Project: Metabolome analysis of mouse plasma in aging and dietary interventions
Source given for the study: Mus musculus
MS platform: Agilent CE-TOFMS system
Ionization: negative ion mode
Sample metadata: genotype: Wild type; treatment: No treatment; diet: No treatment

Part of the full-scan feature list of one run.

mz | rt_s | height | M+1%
89.024 | 1159 | 1.5e3 | -
59.891 | 1160 | 8.5e3 | -
58.785 | 1160 | 4.2e3 | -
121.143 | 1161 | 2.8e3 | -
61.281 | 1161 | 2.2e3 | -
61.691 | 1161 | 1.4e3 | -
60.781 | 1161 | 2.9e3 | -
92.190 | 1162 | 4.9e3 | -
92.335 | 1162 | 3.1e3 | -
61.673 | 1162 | 1.5e3 | -
60.383 | 1163 | 4.7e3 | -
118.927 | 1163 | 1.8e3 | -
61.801 | 1163 | 1.4e3 | -
61.117 | 1164 | 2.6e3 | -
121.175 | 1164 | 2.4e3 | -
61.641 | 1164 | 1.5e3 | -
124.035 | 1165 | 1.7e3 | -
60.121 | 1166 | 8.6e3 | -
62.028 | 1166 | 2.4e3 | -
144.995 | 1166 | 2.2e3 | -
118.717 | 1166 | 1.7e3 | -
121.598 | 1167 | 1.6e3 | -
72.995 | 1167 | 1.4e3 | -
60.346 | 1167 | 5.3e3 | -
94.015 | 1167 | 4.4e3 | -
122.051 | 1167 | 2.9e3 | -
121.843 | 1167 | 1.4e3 | -
120.817 | 1168 | 2.6e3 | -
61.659 | 1168 | 1.6e3 | -
121.881 | 1168 | 1.4e3 | -
89.024 | 1168 | 1.4e3 | -
119.796 | 1169 | 9.0e3 | -
118.097 | 1169 | 1.9e3 | -
118.876 | 1169 | 1.6e3 | -
58.745 | 1170 | 4.2e3 | -
61.829 | 1170 | 1.4e3 | -
60.184 | 1171 | 6.5e3 | -
92.313 | 1171 | 3.4e3 | -
92.660 | 1171 | 1.4e3 | -
60.166 | 1171 | 6.9e3 | -
144.990 | 1171 | 2.4e3 | -
89.028 | 1171 | 1.5e3 | -
60.378 | 1172 | 4.7e3 | -
60.518 | 1173 | 4.0e3 | -
94.991 | 1173 | 2.0e3 | -
61.618 | 1173 | 1.5e3 | -
134.043 | 1173 | 2.7e3 | -
62.024 | 1173 | 2.3e3 | -
58.829 | 1174 | 4.2e3 | -
61.263 | 1174 | 2.1e3 | -
121.400 | 1174 | 1.9e3 | -
144.995 | 1175 | 2.3e3 | -
92.397 | 1175 | 2.6e3 | -
123.991 | 1175 | 1.8e3 | -
92.190 | 1176 | 4.9e3 | -
60.835 | 1176 | 2.7e3 | -
124.040 | 1176 | 1.8e3 | -
60.745 | 1177 | 3.0e3 | -
61.513 | 1177 | 1.8e3 | -
92.162 | 1177 | 5.7e3 | -
118.312 | 1177 | 1.9e3 | -
137.043 | 1178 | 2.2e3 | -
124.035 | 1179 | 2.0e3 | -
121.406 | 1179 | 1.9e3 | -
77.022 | 1179 | 1.8e3 | -
59.843 | 1179 | 9.3e3 | -
60.337 | 1179 | 5.0e3 | -
60.473 | 1179 | 4.1e3 | -
120.632 | 1179 | 3.3e3 | -
118.147 | 1179 | 1.9e3 | -
92.537 | 1179 | 1.8e3 | -
121.547 | 1179 | 1.7e3 | -
60.958 | 1180 | 2.4e3 | -
121.342 | 1181 | 1.9e3 | -
120.319 | 1181 | 4.9e3 | -
60.613 | 1182 | 3.3e3 | -
682.020 | 1182 | 1.4e3 | -
121.842 | 1182 | 1.4e3 | -
59.959 | 1183 | 7.2e3 | -
118.691 | 1183 | 1.7e3 | -
123.993 | 1183 | 1.6e3 | -
92.228 | 1183 | 4.4e3 | -
194.984 | 1184 | 2.6e3 | -
60.129 | 1185 | 8.6e3 | -
92.291 | 1185 | 3.5e3 | -
61.732 | 1185 | 1.5e3 | -
120.760 | 1185 | 2.9e3 | -
121.534 | 1185 | 1.7e3 | -
60.963 | 1186 | 2.4e3 | -
121.201 | 1186 | 2.3e3 | -
294.982 | 1186 | 2.0e3 | -
123.990 | 1187 | 1.7e3 | -
77.023 | 1188 | 2.4e3 | -
121.175 | 1189 | 2.4e3 | -
58.883 | 1190 | 4.1e3 | -
121.227 | 1190 | 2.1e3 | -
118.933 | 1190 | 1.7e3 | -
61.943 | 1190 | 1.3e3 | -
194.989 | 1191 | 2.9e3 | -
61.308 | 1191 | 2.1e3 | -
121.772 | 1191 | 1.3e3 | -
60.166 | 1192 | 6.9e3 | -
58.811 | 1192 | 4.2e3 | -
124.040 | 1192 | 1.4e3 | -
60.432 | 1193 | 4.4e3 | -
120.549 | 1193 | 3.7e3 | -
60.926 | 1193 | 2.5e3 | -
118.628 | 1193 | 1.6e3 | -
60.184 | 1195 | 6.9e3 | -
144.995 | 1195 | 2.3e3 | -
94.992 | 1195 | 1.7e3 | -
119.936 | 1196 | 6.6e3 | -
60.220 | 1196 | 5.9e3 | -
120.421 | 1196 | 4.1e3 | -
121.304 | 1196 | 2.1e3 | -
91.037 | 1196 | 1.9e3 | -
61.659 | 1196 | 1.5e3 | -
60.564 | 1197 | 3.6e3 | -
118.432 | 1197 | 1.9e3 | -
58.722 | 1198 | 4.2e3 | -
118.894 | 1198 | 1.6e3 | -
124.035 | 1198 | 1.5e3 | -
89.024 | 1198 | 1.5e3 | -
92.190 | 1199 | 4.9e3 | -
118.875 | 1199 | 1.6e3 | -
344.977 | 1199 | 1.4e3 | -
144.991 | 1200 | 2.3e3 | -
92.162 | 1200 | 5.5e3 | -
122.042 | 1200 | 2.5e3 | -
61.363 | 1200 | 1.9e3 | -
60.491 | 1201 | 4.0e3 | -
120.173 | 1202 | 7.4e3 | -
120.510 | 1202 | 3.9e3 | -
120.818 | 1202 | 2.7e3 | -
121.176 | 1202 | 2.4e3 | -
61.090 | 1202 | 3.2e3 | -
144.995 | 1202 | 2.0e3 | -
123.989 | 1202 | 1.8e3 | -
60.881 | 1203 | 2.8e3 | -
60.636 | 1204 | 3.4e3 | -
120.689 | 1204 | 3.1e3 | -
92.514 | 1204 | 2.2e3 | -
61.555 | 1204 | 1.7e3 | -
118.628 | 1204 | 1.6e3 | -
58.749 | 1204 | 4.1e3 | -
61.509 | 1204 | 1.7e3 | -
120.881 | 1205 | 2.7e3 | -
123.993 | 1205 | 1.7e3 | -
72.994 | 1205 | 1.5e3 | -
120.964 | 1206 | 2.3e3 | -
58.941 | 1207 | 4.7e3 | -
144.991 | 1207 | 2.1e3 | -
121.547 | 1207 | 1.7e3 | -
59.841 | 1208 | 8.8e3 | -
60.148 | 1208 | 7.5e3 | -
121.669 | 1208 | 1.5e3 | -
119.892 | 1208 | 7.4e3 | -
60.202 | 1208 | 6.5e3 | -
121.278 | 1208 | 2.0e3 | -
92.291 | 1209 | 3.5e3 | -
73.031 | 1209 | 1.3e3 | -
120.523 | 1210 | 3.7e3 | -
61.226 | 1210 | 2.2e3 | -
60.117 | 1210 | 8.7e3 | -
61.400 | 1210 | 1.9e3 | -
120.491 | 1211 | 3.9e3 | -
60.184 | 1212 | 6.7e3 | -
120.977 | 1212 | 2.3e3 | -
121.458 | 1212 | 1.9e3 | -
61.801 | 1212 | 1.4e3 | -
60.166 | 1212 | 7.1e3 | -
94.016 | 1213 | 4.8e3 | -
121.188 | 1213 | 2.3e3 | -
118.065 | 1213 | 1.8e3 | -
118.971 | 1213 | 1.7e3 | -
60.768 | 1214 | 3.1e3 | -
61.819 | 1214 | 1.4e3 | -
118.072 | 1214 | 1.9e3 | -
58.967 | 1215 | 4.3e3 | -
60.736 | 1215 | 3.1e3 | -
58.530 | 1215 | 2.6e3 | -
106.021 | 1215 | 1.9e3 | -
118.578 | 1215 | 1.7e3 | -
61.354 | 1216 | 2.0e3 | -
58.767 | 1216 | 4.2e3 | -
120.856 | 1216 | 2.6e3 | -
123.993 | 1216 | 2.0e3 | -
137.047 | 1216 | 2.0e3 | -
61.568 | 1216 | 1.8e3 | -
60.899 | 1217 | 2.5e3 | -
124.040 | 1217 | 1.7e3 | -
61.491 | 1219 | 1.8e3 | -
120.644 | 1220 | 3.3e3 | -
60.700 | 1220 | 3.1e3 | -
144.991 | 1220 | 2.1e3 | -
61.847 | 1220 | 1.4e3 | -
58.941 | 1220 | 4.7e3 | -
92.313 | 1220 | 3.5e3 | -
118.875 | 1220 | 1.5e3 | -
65.999 | 1220 | 1.4e3 | -
